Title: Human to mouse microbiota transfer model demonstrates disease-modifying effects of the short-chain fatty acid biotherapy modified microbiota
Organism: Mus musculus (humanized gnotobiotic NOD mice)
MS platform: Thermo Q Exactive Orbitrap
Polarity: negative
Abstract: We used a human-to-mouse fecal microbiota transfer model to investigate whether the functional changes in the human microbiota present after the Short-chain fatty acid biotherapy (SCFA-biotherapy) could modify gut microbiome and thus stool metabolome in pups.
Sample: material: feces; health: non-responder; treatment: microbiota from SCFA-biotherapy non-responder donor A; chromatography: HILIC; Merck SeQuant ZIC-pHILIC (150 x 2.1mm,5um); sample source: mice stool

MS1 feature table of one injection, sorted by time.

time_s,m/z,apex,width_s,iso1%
675,165.0767,2.1e6,15,-
675,189.0880,7.0e5,25,-
675,578.2188,5.3e5,15,-
675,113.0607,3.7e5,30,-
675,422.1370,3.4e5,33,-
675,315.0705,3.0e5,18,-
675,147.0662,3.0e5,19,-
675,415.1850,2.4e5,11,-
676,306.1194,1.1e6,75,-
676,294.0598,4.2e5,28,-
676,172.0251,3.3e5,33,-
676,357.2249,2.8e5,15,-
676,152.0353,2.7e5,46,-
677,269.1142,1.1e6,27,-
677,153.0192,4.6e5,21,-
677,391.1234,4.2e5,36,-
677,220.0202,3.1e5,23,-
677,162.0489,3.1e5,22,-
677,450.1302,2.5e5,13,-
677,243.0613,2.3e5,16,-
678,319.0820,1.8e6,18,-
678,300.1209,1.6e6,41,-
678,258.0979,1.1e6,24,-
678,319.0606,9.7e5,16,-
678,428.1419,6.5e5,25,-
678,188.0563,6.0e5,26,-
678,171.0662,3.7e5,32,-
678,242.0278,3.0e5,17,-
678,289.1282,2.6e5,17,-
679,253.0928,2.1e6,20,-
679,350.1208,9.8e5,33,-
679,180.0277,8.4e5,25,-
679,176.0021,5.2e5,13,-
679,159.0375,5.0e5,15,-
680,421.1349,1.7e6,32,-
680,210.0771,1.2e6,15,-
680,156.0778,2.9e5,12,-
680,355.1503,2.7e5,46,-
681,449.1294,8.3e5,32,-
681,355.1021,6.5e5,26,-
681,292.1664,2.6e5,15,-
682,282.0290,8.9e5,14,-
682,150.0558,4.4e5,15,-
682,243.0870,3.4e5,34,-
683,201.0516,2.1e6,15,9
683,408.1157,1.6e6,17,19
683,365.1347,6.5e5,22,-
683,154.0573,3.7e5,12,-
684,320.0993,1.3e6,33,21
684,262.0720,8.6e5,19,-
684,259.1661,6.6e5,15,-
684,275.0890,4.0e5,44,-
684,219.0873,3.9e5,39,-
684,168.0664,3.5e5,44,-
684,366.1383,2.7e5,35,-
684,395.0974,2.4e5,23,-
684,219.0983,2.8e5,32,-
685,111.0199,4.6e5,16,-
685,193.0345,4.1e5,15,-
685,430.0977,2.8e5,16,-
685,128.0466,2.3e5,12,-
686,273.0808,4.2e5,18,-
686,387.1092,2.9e5,15,-
686,359.0971,2.7e5,41,-
686,188.0928,2.5e5,53,-
687,239.0923,2.3e6,46,-
687,171.0521,7.9e5,15,-
687,236.0233,2.8e5,15,-
687,229.0824,2.7e5,42,-
687,309.0285,2.5e5,14,-
688,389.1731,6.3e5,17,29
688,329.0856,4.0e5,44,-
688,172.0979,3.6e5,36,-
688,301.1246,2.8e5,30,-
689,184.0728,6.0e5,17,-
689,329.2191,5.2e5,36,-
689,187.0248,4.0e5,26,-
689,325.1526,3.4e5,23,-
690,209.0124,1.2e6,22,-
690,232.0824,9.9e5,67,-
690,150.0420,4.9e5,17,-
690,349.1144,3.4e5,21,-
690,275.1252,2.7e5,40,-
691,266.0894,9.0e5,17,-
691,204.0873,6.7e5,60,-
691,267.0496,6.2e5,35,-
691,336.1063,2.4e5,17,-
692,172.0615,1.2e6,22,-
692,185.0931,4.5e5,23,-
692,239.0673,3.3e5,19,-
692,386.0921,3.0e5,15,-
693,292.0496,8.4e5,16,-
693,313.1048,7.0e5,18,-
693,214.0828,4.7e5,45,-
693,222.0693,3.7e5,26,-
693,238.0952,3.7e5,17,-
693,203.0132,3.2e5,11,-
693,194.0443,2.7e5,19,-
694,143.0349,6.8e5,57,-
694,276.0485,4.4e5,20,-
694,223.0457,3.9e5,15,-
695,175.0611,1.6e6,28,-
695,410.1315,1.3e6,53,-
695,199.0248,6.6e5,20,-
695,740.4929,4.7e5,19,47
695,258.1093,4.3e5,38,-
695,353.0846,3.5e5,16,-
695,202.1197,3.0e5,19,-
695,256.1664,2.5e5,14,-
695,203.0827,2.2e6,17,-
695,216.1135,2.0e6,18,-
695,514.3243,1.8e6,23,38
695,288.1081,1.5e6,100,-
695,223.0282,3.8e5,12,-
695,360.1289,3.1e5,46,-
695,126.9872,3.0e5,11,-
695,191.0198,2.8e5,21,-
695,316.0873,2.7e5,16,-
696,343.1628,1.1e6,18,17
696,197.0454,1.1e6,20,-
696,283.0787,1.0e6,14,-
696,186.0769,6.2e5,75,-
696,184.0978,4.7e5,18,-
696,430.1342,2.8e5,81,-
696,215.1099,2.8e5,12,-
696,173.0453,2.4e5,44,-
697,171.0411,1.0e6,19,-
697,129.0193,8.1e5,20,-
697,228.0511,3.1e5,43,-
697,325.0919,2.4e5,17,-
698,259.1300,1.3e6,22,13
698,187.1088,8.4e5,14,-
698,206.0746,5.7e5,30,-
698,225.0645,4.7e5,20,-
698,198.0883,3.7e5,14,-
698,283.2643,3.5e5,87,-
698,290.0341,2.8e5,7,-
698,415.1837,2.5e5,15,-
699,193.0716,1.7e6,33,-
699,310.0943,7.6e5,44,-
699,216.0597,6.0e5,16,-
699,378.1401,3.8e5,77,-
699,165.0556,3.4e5,66,-
699,349.0901,3.0e5,28,-
699,268.0944,2.6e5,16,-
700,121.0294,4.9e5,16,-
700,320.0782,2.9e5,27,-
701,272.0899,6.1e5,19,-
701,311.0990,4.6e5,23,-
701,87.0087,3.8e5,116,-
701,249.1090,3.0e5,12,-
701,415.1725,2.7e5,35,-
701,223.0720,2.6e5,34,-
701,432.1154,2.6e5,47,-
702,147.0298,1.2e6,17,-
702,414.1392,6.7e5,32,36
702,321.0609,6.6e5,16,-
702,385.1102,5.2e5,16,-
702,343.1023,3.5e5,41,-
702,190.0121,2.6e5,16,-
702,315.0703,2.4e5,20,-
702,181.0609,2.4e5,30,-
703,167.0349,8.2e5,15,-
703,217.0358,4.6e5,25,-
703,263.0229,4.3e5,22,-
703,256.0590,3.3e5,37,-
703,369.1656,2.5e5,53,-
704,153.0392,2.1e6,17,-
704,258.0615,6.6e5,49,-
704,211.0722,3.9e5,19,-
704,279.0720,2.8e5,63,-
705,116.0352,3.8e5,29,-
705,330.1182,2.8e5,26,-
705,211.0281,9.0e5,15,-
706,133.0506,1.4e6,31,-
706,269.0784,4.8e5,17,-
706,372.1284,4.4e5,55,-
706,339.1923,3.1e5,15,-
706,379.1493,3.0e5,25,-
706,134.0472,2.6e5,29,-
707,267.0722,2.5e6,19,-
707,307.0856,2.3e6,17,-
707,225.0991,1.5e6,15,-
707,298.0920,3.9e5,21,-
707,257.1255,3.4e5,17,-
707,413.1079,2.8e5,28,-
707,153.5409,2.8e5,25,-
707,264.0604,2.8e5,25,-
708,247.0820,6.6e5,24,-
708,416.2142,3.9e5,19,-
708,358.0915,3.4e5,20,-
708,164.0352,3.4e5,25,-
709,151.0260,9.2e5,15,-
709,293.0881,8.8e5,119,-
709,230.1031,4.7e5,78,-
709,289.0560,3.1e5,35,-
709,401.1668,3.0e5,27,-
709,350.1084,2.7e5,15,-
709,488.3079,2.6e5,16,-
710,432.1501,6.1e5,67,-
710,347.1119,4.7e5,18,-
710,349.1617,4.1e5,15,-
710,275.1442,3.8e5,15,-
710,339.1181,3.0e5,25,-
710,296.1231,2.8e5,19,-
711,322.1155,1.3e6,20,-
711,174.0408,3.8e5,20,-
711,123.0451,3.8e5,23,-
711,277.0384,3.3e5,13,-
712,242.0781,2.1e6,27,-
712,220.0395,1.0e6,15,-
712,216.0510,3.3e5,59,-
712,257.1026,2.6e5,43,-
712,295.1294,2.5e5,29,-
713,319.1151,9.3e5,16,-
714,311.0764,2.8e5,67,-
715,453.1502,4.8e5,19,-
715,339.0628,3.8e5,12,-
715,345.1090,3.2e5,35,-
715,236.0558,3.2e5,36,-
715,299.1245,3.1e5,19,-
715,323.0441,3.0e5,30,-
715,577.1878,2.5e5,23,-
715,227.0553,7.0e5,57,-
715,252.0490,4.7e5,32,-
715,329.1470,3.9e5,24,-
715,274.0306,2.7e5,19,-
715,396.1292,2.5e5,12,-
716,317.0813,2.3e6,16,-
716,251.0773,2.3e6,39,-
716,374.0702,5.6e5,14,-
716,334.1139,3.6e5,59,-
716,613.2079,3.2e5,17,-
716,237.0403,2.9e5,50,-
716,146.0822,2.7e5,37,-
716,467.1397,2.5e5,8,-
717,292.0909,1.1e6,35,-
717,425.1677,1.0e6,17,-
717,250.0387,5.5e5,15,-
717,158.0370,3.8e5,13,-
717,317.1352,3.5e5,20,-
717,368.0980,3.4e5,14,-
717,290.1152,3.4e5,30,-
717,345.1298,3.3e5,19,-
717,327.1557,2.6e5,35,-
717,178.0437,2.5e5,16,-
717,141.0557,2.5e5,25,-
717,207.0874,2.5e5,19,-
717,135.0451,2.4e5,24,-
718,173.0818,2.4e6,24,-
718,308.9968,4.7e5,15,-
718,256.1189,3.5e5,18,-
718,346.1616,3.3e5,22,-
719,209.0665,1.2e6,37,-
719,290.0616,4.2e5,16,-
719,330.9787,3.0e5,11,-
719,316.1514,2.6e5,16,-
719,264.1091,2.4e5,32,-
720,286.1886,9.5e5,31,-
720,273.1092,8.4e5,66,-
720,279.0891,4.6e5,15,-
720,232.0286,4.5e5,17,-
720,199.0612,3.0e5,49,-
720,614.1923,2.6e5,14,-
721,243.0260,1.1e6,14,-
721,234.0382,8.8e5,25,-
721,176.0352,5.8e5,15,-
721,290.0542,5.3e5,26,-
721,119.0500,3.8e5,14,-
721,183.0556,3.5e5,12,-
722,283.0392,1.9e6,15,-
722,238.0581,5.7e5,15,-
722,108.0454,3.8e5,15,-
722,125.0355,2.9e5,31,-
722,247.0456,2.8e5,27,-
722,102.0559,2.8e5,23,-
723,237.0615,8.7e5,20,-
723,178.0509,6.3e5,15,-
723,113.0356,3.9e5,24,-
723,297.1456,3.5e5,18,-
723,302.1235,2.8e5,8,-
723,415.1844,2.6e5,19,-
723,402.1397,2.5e5,16,-
723,315.2037,2.4e5,13,-
723,142.0621,2.4e5,5,-
724,204.0295,1.2e6,39,-
724,187.0610,8.3e5,27,-
724,271.0937,5.4e5,36,-
724,140.0352,4.2e5,25,-
724,150.0555,3.5e5,22,-
724,515.1983,3.0e5,30,-
724,377.1195,3.0e5,7,-
724,274.1050,2.9e5,28,-
724,403.1228,2.4e5,20,-
725,179.0434,4.2e5,7,-
725,354.1048,4.2e5,17,-
725,205.0539,3.1e5,13,-
725,448.1452,2.9e5,45,-
725,458.1539,2.7e5,5,-
725,185.0568,7.1e5,15,-
725,101.9889,3.0e5,93,-
725,184.0978,2.4e5,17,-
725,486.1838,2.3e5,15,-
726,258.1823,7.9e5,29,-
726,213.0768,4.7e5,76,-
726,160.0402,3.4e5,33,-
726,328.1394,2.6e5,18,-
726,440.1410,2.6e5,22,-
728,203.0673,1.9e6,26,-
728,244.0460,1.7e6,15,-
728,138.0559,3.6e5,82,-
728,309.0819,3.3e5,16,-
728,347.1455,2.9e5,34,-
728,393.1027,2.8e5,30,-
728,147.0298,2.5e5,29,-
729,243.1237,9.6e5,51,-
729,316.1156,9.3e5,17,-
729,277.1167,8.6e5,15,-
729,347.0958,6.6e5,16,-
729,149.0617,5.4e5,14,-
729,372.0254,3.5e5,18,-
729,326.0878,2.8e5,37,-
729,298.1055,2.6e5,25,-
729,488.3078,2.4e5,25,-
729,503.1609,2.4e5,16,-
729,263.0375,2.4e5,16,-
730,119.0348,1.2e6,28,-
730,240.0989,5.1e5,26,-
730,207.0391,3.4e5,20,-
730,161.0090,2.6e5,9,-
731,231.0874,1.6e6,34,12
731,276.1086,1.2e6,35,-
731,131.0348,8.8e5,27,-
731,239.1033,5.8e5,21,-
731,299.0991,4.7e5,11,-
731,370.1347,4.5e5,20,-
731,225.0495,3.8e5,23,-
731,289.1050,3.7e5,25,-
731,327.0916,2.7e5,11,-
731,395.1195,2.7e5,15,-
731,237.0399,2.5e5,26,-
731,387.2236,2.3e5,7,-
732,128.0716,1.4e6,15,-
732,240.0874,6.8e5,50,-
732,211.0198,6.0e5,16,-
732,159.0298,4.7e5,37,-
732,302.0452,4.6e5,12,-
732,269.1257,3.1e5,15,-
732,217.1082,2.7e5,13,-
732,436.1458,2.6e5,20,-
732,284.1258,2.6e5,29,-
732,202.0817,2.5e5,22,-
732,403.1455,2.4e5,15,-
733,203.0925,9.0e5,19,-
733,337.0947,8.6e5,15,-
733,233.0278,5.4e5,16,-
733,222.0982,4.6e5,23,-
733,276.9918,4.0e5,15,-
733,218.9944,4.0e5,16,-
733,145.0617,3.8e5,22,-
733,244.0938,3.8e5,26,-
733,162.0308,3.8e5,19,-
733,569.1136,3.6e5,16,-
733,358.1501,3.4e5,23,-
733,389.1670,3.0e5,25,-
733,408.1511,2.7e5,47,-
734,149.0554,4.1e5,5,-
734,338.0482,4.0e5,14,-
734,234.0617,2.7e5,12,-
735,171.0274,1.4e6,20,-
735,316.0660,1.3e6,20,-
735,179.0351,1.0e6,24,-
735,431.0237,7.2e5,44,-
735,329.1098,4.3e5,19,-
735,473.1506,4.2e5,23,-
735,170.9968,3.1e5,10,-
735,471.0154,2.7e5,24,-
735,333.1456,8.6e5,15,26
735,396.1291,3.6e5,23,-
735,353.1464,2.6e5,33,-
736,409.0419,2.2e6,54,-
736,389.0572,1.1e6,29,-
736,295.0881,9.0e5,20,-
736,149.0352,7.0e5,18,-
736,403.1215,2.9e5,8,-
736,149.0219,2.7e5,6,-
737,386.2402,4.9e5,20,-
737,268.0130,3.3e5,20,-
737,450.1610,3.1e5,87,-
737,315.0698,2.8e5,26,-
737,458.1533,2.8e5,15,-
737,470.1509,2.7e5,28,-
737,188.0927,2.3e5,25,-
738,160.0614,1.8e6,35,-
739,239.1148,1.1e6,15,-
739,410.0449,3.5e5,51,-
740,255.0705,1.4e6,36,-
740,398.1313,5.5e5,15,-
740,181.0177,5.2e5,13,-
740,204.0514,4.8e5,28,-
